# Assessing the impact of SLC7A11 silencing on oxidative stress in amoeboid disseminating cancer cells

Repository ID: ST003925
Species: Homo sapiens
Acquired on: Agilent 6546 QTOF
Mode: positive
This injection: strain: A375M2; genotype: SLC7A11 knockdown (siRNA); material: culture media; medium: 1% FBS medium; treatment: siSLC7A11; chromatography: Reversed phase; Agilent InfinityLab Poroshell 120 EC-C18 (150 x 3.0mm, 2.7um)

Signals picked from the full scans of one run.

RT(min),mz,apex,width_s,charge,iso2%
7.43,525.128,1.3e4,4,-,-
7.43,253.116,1.3e4,11,-,-
7.43,616.254,9.4e3,7,1,-
7.43,240.082,9.3e3,11,-,-
7.43,130.031,8.4e3,27,-,-
7.43,515.121,7.8e3,10,-,-
7.43,211.142,7.8e3,15,-,-
7.43,525.187,6.9e3,5,-,-
7.43,174.021,6.4e3,19,-,-
7.43,157.081,5.9e3,4,-,-
7.44,636.944,1.8e4,10,-,-
7.44,122.026,1.5e4,15,-,-
7.44,493.138,1.3e4,8,1,-
7.44,777.151,1.2e4,5,1,-
7.44,182.011,8.7e3,11,-,-
7.44,147.078,7.9e3,5,-,-
7.44,156.047,7.7e3,17,-,-
7.44,214.040,7.7e3,9,-,-
7.44,418.189,5.7e3,4,-,-
7.44,530.150,5.6e3,4,-,-
7.46,291.036,3.9e4,11,-,-
7.46,197.988,3.7e4,11,1,-
7.46,232.076,3.6e4,6,-,-
7.46,184.050,2.7e4,20,-,-
7.46,707.048,2.4e4,7,1,18
7.46,515.110,2.1e4,6,1,26
7.46,273.106,2.0e4,7,-,-
7.46,482.963,2.0e4,12,-,-
7.46,199.096,1.5e4,8,-,-
7.46,445.005,1.4e4,10,1,-
7.46,498.929,1.3e4,10,-,-
7.46,140.999,1.2e4,8,-,-
7.46,229.062,1.2e4,10,-,-
7.46,172.041,1.1e4,9,-,-
7.46,271.051,1.1e4,11,-,-
7.46,557.118,1.0e4,6,-,-
7.46,114.000,1.0e4,9,-,-
7.46,129.995,9.1e3,10,-,-
7.46,138.984,8.9e3,8,-,-
7.46,233.083,8.7e3,6,-,-
7.46,729.026,8.7e3,8,-,-
7.46,466.996,8.6e3,9,-,-
7.46,744.995,8.6e3,9,-,-
7.46,245.083,7.6e3,6,-,-
7.46,446.995,6.9e3,11,-,-
7.46,311.053,6.6e3,5,-,-
7.46,317.069,5.7e3,6,-,-
7.48,729.302,1.8e4,8,1,-
7.48,409.125,1.7e4,14,1,-
7.48,184.005,1.4e4,10,-,-
7.48,487.016,1.3e4,7,-,-
7.48,174.056,1.1e4,11,-,-
7.48,222.069,8.5e3,5,-,-
7.48,658.238,8.1e3,5,-,-
7.48,553.066,7.8e3,8,-,-
7.48,658.925,7.7e3,10,-,-
7.48,283.101,7.4e3,9,-,-
7.49,392.119,3.2e4,9,1,11
7.49,262.114,1.7e4,5,-,-
7.49,389.104,1.3e4,7,-,-
7.49,116.069,1.2e4,10,-,-
7.49,431.106,1.2e4,12,-,-
7.49,367.122,1.1e4,8,-,-
7.49,215.137,8.7e3,13,-,-
7.49,557.246,7.2e3,6,-,-
7.49,246.933,7.1e3,20,-,-
7.49,681.253,6.5e3,4,-,-
7.49,338.107,6.1e3,4,-,-
7.49,336.089,5.9e3,6,-,-
7.49,237.120,5.7e3,13,-,-
7.51,239.112,3.9e4,12,1,-
7.51,167.091,1.9e4,9,-,-
7.51,169.096,1.7e4,13,-,-
7.51,261.094,1.5e4,8,-,-
7.51,404.167,1.5e4,6,-,-
7.51,116.940,1.4e4,18,-,-
7.51,134.059,8.9e3,10,-,-
7.51,162.054,8.8e3,6,-,-
7.51,133.063,7.5e3,8,-,-
7.51,105.069,7.1e3,10,-,-
7.51,156.101,6.7e3,10,-,-
7.51,315.100,6.1e3,5,-,-
7.53,158.959,3.6e4,18,-,-
7.53,122.095,2.6e4,8,-,-
7.53,159.066,2.5e4,7,-,-
7.53,390.879,2.4e4,44,-,-
7.53,236.899,2.0e4,6,-,-
7.53,176.970,1.9e4,7,-,-
7.53,402.621,1.5e4,6,2,-
7.53,102.925,1.4e4,7,-,-
7.53,183.111,1.4e4,20,-,-
7.53,428.826,1.3e4,17,-,-
7.53,198.939,1.2e4,18,-,-
7.53,426.149,1.1e4,7,-,-
7.53,298.868,9.8e3,19,-,-
7.53,218.938,9.1e3,18,-,-
7.53,421.594,6.8e3,5,-,-
7.53,218.887,6.2e3,6,-,-
7.53,269.109,5.9e3,6,-,-
7.53,1018.142,5.6e3,4,-,-
7.54,804.234,4.2e4,8,1,17
7.54,115.053,3.0e4,7,-,-
7.54,277.077,2.4e4,7,1,-
7.54,142.064,1.9e4,6,-,-
7.54,117.056,1.8e4,6,-,-
7.54,826.216,1.7e4,6,1,-
7.54,235.073,1.4e4,9,-,-
7.54,180.929,8.5e3,18,-,-
7.54,266.071,8.2e3,4,-,-
7.54,103.053,8.0e3,7,-,-
7.54,293.041,5.7e3,16,-,-
7.56,279.089,3.3e4,5,-,-
7.56,144.047,3.3e4,5,-,-
7.56,143.072,2.9e4,5,-,-
7.56,113.028,2.2e4,5,-,-
7.56,235.072,1.8e4,9,-,-
7.56,343.091,9.3e3,8,-,-
7.56,358.195,7.6e3,5,-,-
7.56,245.097,5.6e3,7,-,-
7.58,218.079,2.1e4,5,-,-
7.58,291.099,1.7e4,16,-,-
7.58,112.075,1.1e4,11,-,-
7.58,521.007,8.3e3,4,-,-
7.58,243.132,6.3e3,4,-,-
7.59,160.021,3.5e4,9,-,-
7.59,131.037,2.6e4,9,-,-
7.59,160.041,2.5e4,19,-,-
7.59,202.081,2.0e4,10,-,-
7.59,328.078,1.4e4,6,-,-
7.59,635.171,1.0e4,6,-,-
7.59,225.122,6.3e3,5,-,-
7.61,260.088,3.1e4,9,-,-
7.61,684.184,2.6e4,8,1,15
7.61,289.087,2.5e4,10,-,-
7.61,148.063,2.4e4,9,-,-
7.61,289.070,1.9e4,7,-,-
7.61,262.040,1.8e4,9,-,-
7.61,279.568,1.6e4,10,-,-
7.61,1525.358,1.4e4,9,1,46
7.61,262.077,1.3e4,8,-,-
7.61,101.055,1.1e4,9,-,-
7.61,784.168,1.0e4,11,-,-
7.61,261.073,9.8e3,9,-,-
7.61,229.153,9.0e3,13,-,-
7.61,304.094,8.9e3,8,-,-
7.61,612.185,7.6e3,6,-,-
7.61,127.049,7.1e3,9,-,-
7.61,136.061,7.0e3,6,-,-
7.61,744.158,6.7e3,5,-,-
7.63,276.142,3.9e4,6,1,-
7.63,247.127,3.5e4,5,-,-
7.63,133.052,2.2e4,10,-,-
7.63,1509.389,1.8e4,9,1,44
7.63,118.085,1.5e4,6,-,-
7.63,214.072,1.2e4,10,-,-
7.63,184.095,1.1e4,4,-,-
7.63,372.108,1.1e4,10,-,-
7.63,112.050,9.8e3,8,-,-
7.63,154.060,8.4e3,6,-,-
7.63,310.588,7.2e3,10,-,-
7.63,154.085,5.9e3,9,-,-
7.64,537.132,4.2e4,9,1,13
7.64,156.064,4.1e4,10,1,-
7.64,341.092,3.8e4,10,2,-
7.64,102.054,3.2e4,11,-,-
7.64,247.053,3.1e4,8,2,-
7.64,227.137,2.6e4,10,-,-
7.64,270.056,2.5e4,12,2,-
7.64,473.094,2.4e4,9,1,16
7.64,110.059,2.2e4,11,-,-
7.64,1487.911,1.9e4,6,1,-
7.64,509.138,1.9e4,10,1,-
7.64,140.015,1.8e4,10,-,-
7.64,134.048,1.8e4,9,-,-
7.64,309.077,1.8e4,9,-,-
7.64,556.131,1.7e4,11,-,-
7.64,364.095,1.6e4,10,2,-
7.64,294.066,1.2e4,11,-,-
7.64,906.260,1.2e4,7,1,-
7.64,108.043,9.5e3,11,-,-
7.64,502.204,9.3e3,6,-,-
7.64,278.069,9.2e3,12,-,-
7.64,1486.409,8.7e3,7,-,-
7.64,478.095,8.0e3,10,-,-
7.64,356.088,8.0e3,11,-,-
7.64,367.064,7.4e3,11,-,-
7.64,387.185,7.1e3,6,-,-
7.64,292.051,7.0e3,10,-,-
7.64,212.007,6.8e3,8,-,-
7.64,1575.391,6.5e3,6,2,-
7.64,153.064,6.4e3,12,-,-
7.66,384.091,3.4e4,9,1,10
7.66,741.205,2.5e4,8,1,-
7.66,301.572,2.0e4,9,2,-
7.66,165.025,2.0e4,9,-,-
7.66,339.123,1.6e4,9,-,-
7.66,145.052,1.6e4,10,-,-
7.66,272.122,1.4e4,12,-,-
7.66,486.239,1.4e4,11,-,-
7.66,1663.371,1.2e4,9,1,38
